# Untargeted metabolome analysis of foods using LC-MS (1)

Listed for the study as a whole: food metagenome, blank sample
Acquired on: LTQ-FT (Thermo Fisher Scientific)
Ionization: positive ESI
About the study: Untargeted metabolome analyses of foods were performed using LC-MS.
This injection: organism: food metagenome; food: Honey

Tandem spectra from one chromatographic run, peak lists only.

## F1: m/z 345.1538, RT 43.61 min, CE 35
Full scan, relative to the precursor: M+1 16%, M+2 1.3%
Top (50-100%) | 328.091
High (20-50%) | 182.995 / 183.967 / 310.012
Mid (5-20%) | 166.071 / 200.993 / 201.925 / 292.144
Low (0-5%) | 137.011 / 148.170 / 220.061 / 249.209 / 262.085 / 291.086

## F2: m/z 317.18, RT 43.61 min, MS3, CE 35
Top (50-100%) | 285.172 / 302.229
Mid (5-20%) | 138.692 / 164.837 / 229.146 / 243.097 / 257.075 / 261.201 / 271.374 / 287.974
Low (0-5%) | 137.059 / 152.905 / 215.240 / 284.244 / 299.327

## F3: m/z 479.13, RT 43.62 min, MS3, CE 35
Top (50-100%) | 317.061 / 461.163
High (20-50%) | 359.220 / 442.914

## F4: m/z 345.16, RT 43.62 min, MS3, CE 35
Top (50-100%) | 183.025 / 291.068 / 327.229
High (20-50%) | 164.984 / 200.834 / 278.757 / 309.118
Mid (5-20%) | 127.003 / 145.078 / 182.285
Low (0-5%) | 143.180 / 155.274 / 227.014 / 281.190 / 308.481

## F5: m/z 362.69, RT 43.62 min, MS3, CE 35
Top (50-100%) | 234.034 / 314.318
High (20-50%) | 151.348 / 178.340 / 206.923 / 218.278 / 318.140 / 345.351

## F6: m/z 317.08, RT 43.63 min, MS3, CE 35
Top (50-100%) | 303.140
High (20-50%) | 274.109 / 302.161
Mid (5-20%) | 138.775 / 165.054 / 177.072 / 257.044 / 285.159

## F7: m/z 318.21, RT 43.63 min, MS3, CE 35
Top (50-100%) | 303.218
Mid (5-20%) | 258.144 / 272.143
Low (0-5%) | 138.956

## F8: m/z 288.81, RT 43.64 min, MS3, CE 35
Top (50-100%) | 222.987 / 229.010 / 239.983 / 253.127
High (20-50%) | 143.112 / 145.008 / 181.308 / 244.461 / 261.566
Mid (5-20%) | 270.675

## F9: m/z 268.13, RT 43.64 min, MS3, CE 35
Top (50-100%) | 212.130
Mid (5-20%) | 252.227

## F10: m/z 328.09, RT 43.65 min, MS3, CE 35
Top (50-100%) | 164.977 / 166.060 / 184.092 / 224.743 / 310.279
High (20-50%) | 109.154 / 119.246 / 127.983 / 137.987 / 227.994 / 246.207 / 292.162
Mid (5-20%) | 110.043 / 126.887 / 149.084 / 155.460 / 156.214 / 182.841 / 201.129 / 202.287 / 216.195 / 222.211 / 255.243 / 256.328

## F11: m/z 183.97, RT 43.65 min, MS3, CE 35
Top (50-100%) | 120.043 / 166.044
High (20-50%) | 154.224 / 165.297

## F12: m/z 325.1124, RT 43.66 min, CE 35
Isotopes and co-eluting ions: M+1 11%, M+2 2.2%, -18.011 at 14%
Top (50-100%) | 268.211 / 288.854
High (20-50%) | 269.114 / 271.015
Mid (5-20%) | 144.840 / 162.829 / 259.086 / 307.084
Low (0-5%) | 127.130 / 212.187 / 243.139 / 247.098 / 252.932 / 263.214 / 279.045 / 316.163

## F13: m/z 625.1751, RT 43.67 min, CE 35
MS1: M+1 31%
Top (50-100%) | 317.180 / 318.223
High (20-50%) | 608.196
Mid (5-20%) | 350.223 / 416.685 / 463.208 / 479.377 / 480.090 / 553.918 / 563.787 / 578.087 / 581.505 / 607.166
Low (0-5%) | 213.168 / 235.000 / 241.951 / 255.064 / 327.155 / 440.494 / 463.928 / 468.379 / 489.293 / 543.205 / 555.274 / 565.188 / 579.536

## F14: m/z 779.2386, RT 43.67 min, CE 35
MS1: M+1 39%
Top (50-100%) | 417.149
Mid (5-20%) | 356.873 / 363.187 / 399.157 / 598.971 / 616.339 / 617.023 / 689.096 / 719.402 / 761.273
Low (0-5%) | 255.041 / 296.979 / 315.112 / 327.175 / 339.114 / 350.233 / 381.068 / 445.456 / 455.389 / 579.001 / 581.536 / 659.010 / 663.111 / 711.617 / 713.348 / 743.173

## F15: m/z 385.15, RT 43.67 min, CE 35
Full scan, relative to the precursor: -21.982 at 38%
Top (50-100%) | 367.156
High (20-50%) | 295.051
Mid (5-20%) | 223.108 / 277.035 / 325.113 / 337.096 / 349.044
Low (0-5%) | 265.023 / 307.073 / 368.124

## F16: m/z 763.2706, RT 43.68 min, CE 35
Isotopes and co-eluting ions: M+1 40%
Top (50-100%) | 401.172 / 601.213
High (20-50%) | 643.203
Mid (5-20%) | 311.011 / 481.253 / 511.193 / 541.184 / 673.161 / 703.269 / 735.909 / 745.389
Low (0-5%) | 281.051 / 581.907 / 583.320

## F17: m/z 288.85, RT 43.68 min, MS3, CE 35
Top (50-100%) | 165.007 / 253.059
Mid (5-20%) | 105.482

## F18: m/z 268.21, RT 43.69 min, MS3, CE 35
Top (50-100%) | 212.067
Low (0-5%) | 252.241

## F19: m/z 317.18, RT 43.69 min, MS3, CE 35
Top (50-100%) | 190.938 / 257.277 / 302.315 / 303.151
High (20-50%) | 138.783 / 242.938 / 285.159

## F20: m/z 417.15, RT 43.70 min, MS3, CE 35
Top (50-100%) | 327.134 / 399.271
High (20-50%) | 356.858 / 381.305
Mid (5-20%) | 254.896 / 297.167 / 315.004 / 341.197 / 345.074 / 369.364 / 398.644
Low (0-5%) | 201.836 / 338.837 / 351.257 / 362.926

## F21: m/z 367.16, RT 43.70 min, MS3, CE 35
Top (50-100%) | 349.207
High (20-50%) | 337.303
Mid (5-20%) | 223.049 / 240.251 / 276.794 / 307.209 / 336.656
Low (0-5%) | 247.165 / 279.175 / 313.194 / 322.956

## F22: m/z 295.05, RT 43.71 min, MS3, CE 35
Top (50-100%) | 277.094

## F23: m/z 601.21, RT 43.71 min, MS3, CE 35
Top (50-100%) | 401.159
Mid (5-20%) | 236.888 / 281.038 / 541.403 / 583.364
Low (0-5%) | 311.033 / 340.812 / 401.766 / 439.196 / 481.465

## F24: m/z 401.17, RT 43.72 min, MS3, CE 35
Top (50-100%) | 311.202
High (20-50%) | 281.115 / 299.010 / 341.004
Mid (5-20%) | 221.149 / 239.075 / 353.336 / 371.009
Low (0-5%) | 295.036 / 328.417

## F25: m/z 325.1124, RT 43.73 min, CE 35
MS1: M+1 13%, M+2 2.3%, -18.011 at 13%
Top (50-100%) | 268.062 / 289.066
High (20-50%) | 271.183 / 307.060
Mid (5-20%) | 162.899 / 178.019 / 193.215 / 247.161 / 253.133 / 258.888 / 269.109 / 297.274
Low (0-5%) | 144.928 / 159.990 / 161.078 / 205.183 / 213.198 / 243.134 / 264.018

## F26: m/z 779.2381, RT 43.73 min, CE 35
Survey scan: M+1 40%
Top (50-100%) | 417.092
High (20-50%) | 399.006 / 617.071 / 761.317
Mid (5-20%) | 297.044 / 381.161 / 599.045 / 688.965 / 689.682
Low (0-5%) | 237.041 / 255.179 / 309.263 / 344.823 / 363.084 / 531.175 / 600.300 / 719.442 / 722.491 / 727.796

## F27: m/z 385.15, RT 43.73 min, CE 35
Top (50-100%) | 367.204
High (20-50%) | 295.035
Mid (5-20%) | 223.091 / 276.973 / 324.947 / 349.102
Low (0-5%) | 265.098 / 337.292 / 368.052

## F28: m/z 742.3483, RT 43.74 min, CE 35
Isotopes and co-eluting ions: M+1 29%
Top (50-100%) | 511.923 / 598.127 / 723.981 / 724.993
High (20-50%) | 323.117 / 346.764 / 391.069 / 522.715 / 524.133 / 526.387 / 562.559 / 571.313 / 609.414 / 623.733 / 670.233 / 688.298 / 700.036 / 707.672
Mid (5-20%) | 297.946 / 336.284 / 380.452 / 386.470 / 545.274 / 598.734 / 683.987 / 698.327 / 706.995 / 733.578

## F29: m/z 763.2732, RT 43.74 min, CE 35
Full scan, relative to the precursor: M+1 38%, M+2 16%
Top (50-100%) | 601.193
High (20-50%) | 401.123
Mid (5-20%) | 541.217 / 643.262 / 673.353
Low (0-5%) | 281.122 / 298.845 / 311.278 / 329.186 / 340.999 / 383.249 / 439.365 / 511.084 / 583.300 / 655.365 / 668.693 / 702.879 / 703.575 / 730.906 / 745.052 / 748.872

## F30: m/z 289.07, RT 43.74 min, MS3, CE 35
Top (50-100%) | 243.257 / 271.406
High (20-50%) | 127.027 / 156.888 / 198.940 / 253.079

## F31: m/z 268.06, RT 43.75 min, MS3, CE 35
Top (50-100%) | 212.122
Mid (5-20%) | 252.212

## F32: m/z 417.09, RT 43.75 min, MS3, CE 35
Top (50-100%) | 399.127
High (20-50%) | 327.105 / 357.034
Mid (5-20%) | 210.940 / 314.855 / 381.070 / 387.220
Low (0-5%) | 254.978 / 363.371 / 368.986

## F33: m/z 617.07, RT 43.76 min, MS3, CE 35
Top (50-100%) | 417.121
High (20-50%) | 315.279 / 399.004
Mid (5-20%) | 297.129 / 345.307 / 356.890 / 455.221
Low (0-5%) | 372.852

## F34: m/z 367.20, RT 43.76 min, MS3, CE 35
Top (50-100%) | 349.165
High (20-50%) | 337.145
Mid (5-20%) | 223.076 / 319.114
Low (0-5%) | 185.244 / 259.043 / 276.900 / 289.205 / 307.181 / 330.957

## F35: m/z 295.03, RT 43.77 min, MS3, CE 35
Top (50-100%) | 277.098
Mid (5-20%) | 265.139

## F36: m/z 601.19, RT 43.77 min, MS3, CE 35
Top (50-100%) | 401.229
High (20-50%) | 439.287
Mid (5-20%) | 311.137 / 340.971 / 481.208 / 511.521 / 541.099 / 583.315
Low (0-5%) | 239.085 / 298.924 / 383.107 / 421.342

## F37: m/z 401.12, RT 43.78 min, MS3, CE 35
Top (50-100%) | 311.210
High (20-50%) | 239.093 / 298.856
Mid (5-20%) | 257.089 / 281.000 / 329.234 / 371.219 / 383.543
Low (0-5%) | 157.529

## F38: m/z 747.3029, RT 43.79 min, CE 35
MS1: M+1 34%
Top (50-100%) | 385.307 / 585.153
High (20-50%) | 494.881 / 693.317 / 724.796 / 729.424
Mid (5-20%) | 255.152 / 265.162 / 295.192 / 367.065 / 402.753 / 517.009 / 566.498 / 627.465 / 657.244 / 665.814
Low (0-5%) | 497.113 / 513.374 / 547.295

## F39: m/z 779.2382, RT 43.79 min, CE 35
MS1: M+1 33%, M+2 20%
Top (50-100%) | 417.155
High (20-50%) | 617.117
Mid (5-20%) | 254.926 / 381.247 / 399.226 / 761.101
Low (0-5%) | 273.135 / 327.238 / 357.046 / 362.934 / 417.795 / 599.259 / 689.151 / 701.229 / 743.319

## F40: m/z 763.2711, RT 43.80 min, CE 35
Top (50-100%) | 601.250
High (20-50%) | 401.070
Mid (5-20%) | 371.276 / 439.242 / 511.159 / 541.138 / 655.479 / 673.461 / 703.289
Low (0-5%) | 281.183 / 299.219 / 311.245 / 341.004 / 583.252 / 672.683 / 745.327

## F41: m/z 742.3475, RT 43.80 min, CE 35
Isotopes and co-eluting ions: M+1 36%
Top (50-100%) | 450.882 / 578.399 / 580.757 / 662.651 / 733.599
High (20-50%) | 523.225 / 631.132
Mid (5-20%) | 638.482

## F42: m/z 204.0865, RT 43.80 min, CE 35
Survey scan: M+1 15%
Top (50-100%) | 113.883 / 167.982
High (20-50%) | 126.055 / 138.024 / 155.973 / 186.070
Mid (5-20%) | 95.969 / 143.959 / 150.009
Low (0-5%) | 97.030 / 126.956 / 144.931 / 162.096 / 187.042

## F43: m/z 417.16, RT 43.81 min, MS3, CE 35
Top (50-100%) | 399.146
High (20-50%) | 327.075 / 357.059 / 381.108
Mid (5-20%) | 255.074 / 297.230 / 315.064 / 339.066 / 351.166 / 369.029 / 405.748
Low (0-5%) | 328.129 / 345.003 / 387.142

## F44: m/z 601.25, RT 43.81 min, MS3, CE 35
Top (50-100%) | 401.175 / 439.271
High (20-50%) | 311.094 / 511.220
Mid (5-20%) | 280.939 / 298.812 / 329.073 / 341.249 / 383.196 / 481.033 / 540.973 / 583.167
Low (0-5%) | 235.085 / 298.164

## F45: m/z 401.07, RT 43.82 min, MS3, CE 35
Top (50-100%) | 299.131 / 311.212
High (20-50%) | 340.657 / 383.377
Mid (5-20%) | 239.222 / 256.848 / 280.995

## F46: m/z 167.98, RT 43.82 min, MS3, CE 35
Top (50-100%) | 109.963 / 126.006 / 149.959
High (20-50%) | 126.978 / 137.920
Mid (5-20%) | 69.032 / 122.146
Low (0-5%) | 84.112 / 139.947

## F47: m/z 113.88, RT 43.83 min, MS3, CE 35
Top (50-100%) | 95.838

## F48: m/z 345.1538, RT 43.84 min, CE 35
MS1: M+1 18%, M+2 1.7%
Top (50-100%) | 182.989 / 327.134
High (20-50%) | 165.092 / 200.936 / 291.030 / 309.049
Mid (5-20%) | 127.041 / 144.957 / 278.828
Low (0-5%) | 109.044 / 137.026 / 155.086 / 245.192 / 263.162

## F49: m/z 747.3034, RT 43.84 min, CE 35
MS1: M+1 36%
Top (50-100%) | 385.160
High (20-50%) | 567.295
Mid (5-20%) | 457.069 / 513.388 / 585.421 / 638.882 / 658.284 / 699.602 / 703.538 / 729.579
Low (0-5%) | 355.094 / 436.304 / 475.469 / 638.239 / 693.301 / 728.747

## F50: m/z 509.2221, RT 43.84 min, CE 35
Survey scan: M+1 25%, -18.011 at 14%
Top (50-100%) | 311.138 / 346.927 / 491.142
High (20-50%) | 473.042
Mid (5-20%) | 292.828 / 313.216 / 421.402 / 443.492 / 490.216
Low (0-5%) | 160.852 / 185.112 / 301.310 / 309.256 / 437.209

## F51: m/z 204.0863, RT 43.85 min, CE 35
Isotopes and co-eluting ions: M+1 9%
Top (50-100%) | 113.886 / 167.924
High (20-50%) | 126.000 / 137.971 / 155.963 / 186.090
Mid (5-20%) | 95.939 / 143.981 / 149.961
Low (0-5%) | 126.954 / 144.964
